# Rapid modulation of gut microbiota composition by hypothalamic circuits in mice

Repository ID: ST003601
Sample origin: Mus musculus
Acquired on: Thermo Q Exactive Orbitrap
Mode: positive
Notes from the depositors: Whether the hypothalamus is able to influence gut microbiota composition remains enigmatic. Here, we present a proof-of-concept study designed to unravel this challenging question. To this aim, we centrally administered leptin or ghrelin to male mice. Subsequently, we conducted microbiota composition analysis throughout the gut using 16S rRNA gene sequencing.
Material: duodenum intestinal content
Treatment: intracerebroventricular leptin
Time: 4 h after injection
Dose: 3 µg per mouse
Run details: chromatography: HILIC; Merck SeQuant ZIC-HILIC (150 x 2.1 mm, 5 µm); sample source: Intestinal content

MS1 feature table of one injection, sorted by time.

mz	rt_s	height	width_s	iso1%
217.1545	1249	6.2e4	45	-
295.2265	1249	4.3e4	106	-
227.1388	1249	3.8e4	74	-
183.9449	1249	3.2e4	38	-
112.0588	1249	3.0e4	26	-
174.1489	1249	2.8e4	61	-
148.0797	1249	2.7e4	51	-
115.0726	1249	2.7e4	96	-
216.1958	1249	2.6e4	67	-
295.9411	1249	2.6e4	38	-
329.9328	1249	2.6e4	45	-
195.9935	1249	2.5e4	13	-
123.0553	1252	8.0e5	437	-
155.0926	1252	6.4e4	22	-
241.9614	1252	5.3e4	58	-
244.0351	1252	4.5e4	54	-
203.0087	1252	4.3e4	58	-
639.5741	1252	3.7e4	369	-
115.0502	1252	2.7e4	125	-
400.3205	1252	2.4e4	38	-
231.1702	1255	4.8e4	51	-
138.0429	1255	2.7e4	183	-
182.1176	1255	2.6e4	35	-
83.0803	1258	1.2e5	45	-
426.3210	1258	4.8e4	61	-
95.0634	1258	2.8e4	42	-
214.1185	1258	2.6e4	74	-
134.0634	1258	2.5e4	276	-
79.9898	1261	5.9e5	106	-
215.1390	1261	1.0e5	55	-
185.0920	1261	4.6e4	61	-
188.1281	1261	3.5e4	138	-
298.2736	1261	2.8e4	32	-
172.0968	1261	2.7e4	26	-
225.1233	1261	2.6e4	61	-
76.0394	1265	9.4e5	167	3
141.1135	1265	5.0e5	103	-
168.1230	1265	1.5e5	681	-
83.0662	1265	3.7e4	61	-
183.1128	1265	3.4e4	138	-
180.0874	1265	2.9e4	183	-
202.1438	1265	2.9e4	177	-
189.1022	1265	2.9e4	241	-
152.0221	1265	2.7e4	26	-
162.0583	1265	2.7e4	19	-
441.3398	1265	2.5e4	144	-
83.0580	1268	3.5e5	119	-
92.0369	1268	3.1e4	151	-
129.1047	1271	2.8e4	61	-
250.9723	1271	2.4e4	22	-
170.1175	1274	3.8e4	434	-
114.0337	1278	5.8e4	141	-
192.0767	1278	3.7e4	64	-
353.2680	1278	3.0e4	176	-
150.1125	1278	2.7e4	96	-
110.0600	1281	1.2e5	64	-
114.0995	1281	5.0e4	29	-
396.3104	1281	4.4e4	221	-
156.0655	1281	4.3e4	273	-
158.0812	1281	3.9e4	55	-
181.0971	1281	3.8e4	537	-
292.2266	1281	3.6e4	55	-
245.1858	1281	3.5e4	48	-
224.1279	1281	2.9e4	115	-
174.1125	1281	2.9e4	225	-
158.1540	1281	2.9e4	67	-
204.1230	1281	2.8e4	58	-
202.1802	1281	2.8e4	67	-
239.1487	1281	2.7e4	122	-
144.9822	1284	1.3e6	112	-
104.0706	1284	7.6e5	13	-
156.1383	1284	7.1e4	662	-
90.0942	1284	3.3e4	29	-
195.0055	1284	3.0e4	119	-
130.1591	1287	8.2e5	141	-
238.0991	1287	5.9e4	414	-
155.9739	1287	3.3e4	241	-
400.3205	1287	3.1e4	55	-
112.0393	1287	2.6e4	19	-
94.0621	1290	1.5e5	13	-
79.0431	1290	5.3e4	35	-
72.0809	1306	9.3e5	26	6
156.1019	1306	3.3e4	154	-
162.0582	1306	3.1e4	32	-
215.9798	1313	2.8e4	141	-
81.0480	1316	6.8e4	45	-
110.0600	1323	9.2e4	42	-
154.9901	1323	5.6e4	395	-
223.9616	1323	3.6e4	151	-
182.1387	1323	2.5e4	68	-
144.9822	1326	1.2e6	51	-
96.0444	1326	1.3e5	707	-
96.0574	1326	3.9e4	177	-
184.9330	1326	2.6e4	36	-
209.9459	1329	1.3e5	389	-
135.0028	1329	7.9e4	167	-
226.9361	1329	5.0e4	96	-
134.0712	1329	3.1e4	196	-
390.2997	1329	3.1e4	68	-
128.1433	1329	2.8e4	58	-
105.9535	1329	2.7e4	84	-
348.3104	1332	5.4e4	530	-
114.0346	1332	3.5e4	58	-
83.0712	1332	2.8e4	42	-
171.1128	1335	3.1e4	96	-
174.1350	1339	3.8e4	16	-
130.0975	1339	3.7e4	203	-
90.0942	1339	3.5e4	22	-
85.0607	1339	2.4e4	96	-
83.0580	1342	2.8e5	51	-
104.0706	1345	1.0e6	35	-
114.0624	1345	1.4e5	90	-
112.0393	1345	2.9e4	106	-
145.0971	1345	2.6e4	138	-
224.1281	1345	2.5e4	13	-
141.1134	1348	4.5e5	13	-
161.1284	1348	3.0e4	32	-
79.9898	1352	5.2e5	52	-
90.0532	1358	4.3e4	26	-
204.1230	1358	2.7e4	32	-
172.0968	1361	2.5e4	45	-
195.1130	1367	2.5e4	26	-
197.0008	1371	4.0e5	691	7
244.1904	1371	2.8e4	29	-
257.9337	1371	2.5e4	74	-
191.9621	1371	2.4e4	32	-
144.9822	1374	1.3e6	71	-
151.0965	1374	1.8e5	704	-
110.0600	1374	1.1e5	19	-
175.9542	1374	6.7e4	315	-
82.0527	1374	4.7e4	48	-
636.5544	1374	3.6e4	238	-
79.9898	1377	5.8e5	80	-
141.1134	1377	4.6e5	38	-
373.3137	1377	3.6e4	444	-
183.9651	1377	3.4e4	87	-
250.9724	1377	3.3e4	199	-
369.2630	1377	3.2e4	155	-
538.5184	1377	2.7e4	74	-
115.0726	1377	2.5e4	58	-
390.2998	1377	2.5e4	61	-
83.0807	1380	1.5e5	148	-
214.1185	1380	2.4e4	61	-
330.2787	1380	2.4e4	135	-
292.2267	1384	3.3e4	68	-
158.9219	1384	2.5e4	26	-
114.0625	1387	1.4e5	74	-
142.9385	1387	4.2e4	289	-
186.0761	1390	2.9e4	260	-
139.9147	1393	3.2e4	119	-
121.0837	1393	3.0e4	45	-
85.0761	1403	3.9e4	292	-
90.9766	1406	1.3e5	283	-
142.9480	1406	9.2e4	418	-
227.9254	1406	4.9e4	64	-
134.9664	1406	2.8e4	67	-
164.9205	1406	2.5e4	90	-
115.0502	1406	2.5e4	32	-
110.0600	1409	1.0e5	84	-
90.0940	1409	3.3e4	32	-
132.0032	1409	2.5e4	138	-
243.9415	1409	2.4e4	74	-
139.1190	1413	6.4e5	26	-
122.0844	1413	6.2e5	26	-
124.1001	1413	3.5e5	19	-
94.0621	1413	1.2e5	23	-
91.0520	1413	6.8e4	26	-
79.0430	1413	4.9e4	23	-
129.1046	1413	3.6e4	32	-
227.1388	1413	2.7e4	119	-
104.1070	1416	1.2e6	13	-
114.0624	1416	1.8e5	74	-
83.0811	1416	1.1e5	19	-
114.0994	1416	5.6e4	61	-
90.0580	1419	5.6e4	36	-
138.1157	1419	3.6e4	45	-
115.0695	1422	9.4e5	80	-
130.1590	1422	8.3e5	103	-
141.1134	1422	5.0e5	58	-
69.0449	1422	1.4e5	768	-
476.3062	1422	2.5e4	93	-
144.9821	1425	1.3e6	23	-
139.9879	1425	2.0e5	61	-
201.9756	1425	1.7e5	61	-
83.0803	1425	1.1e5	39	-
638.5716	1425	7.8e4	700	-
215.9837	1425	4.7e4	48	-
211.9463	1425	3.9e4	58	-
140.1070	1425	3.7e4	424	-
168.0655	1425	3.0e4	264	-
393.2969	1425	2.6e4	90	-
424.3054	1425	2.5e4	13	-
195.0055	1425	2.5e4	52	-
228.0074	1429	6.6e4	58	-
89.0791	1429	5.1e4	687	-
183.0099	1429	3.3e4	84	-
188.9785	1432	2.5e4	67	-
184.9855	1435	5.0e5	58	6
199.0011	1435	2.3e5	48	-
226.0119	1435	1.8e5	61	-
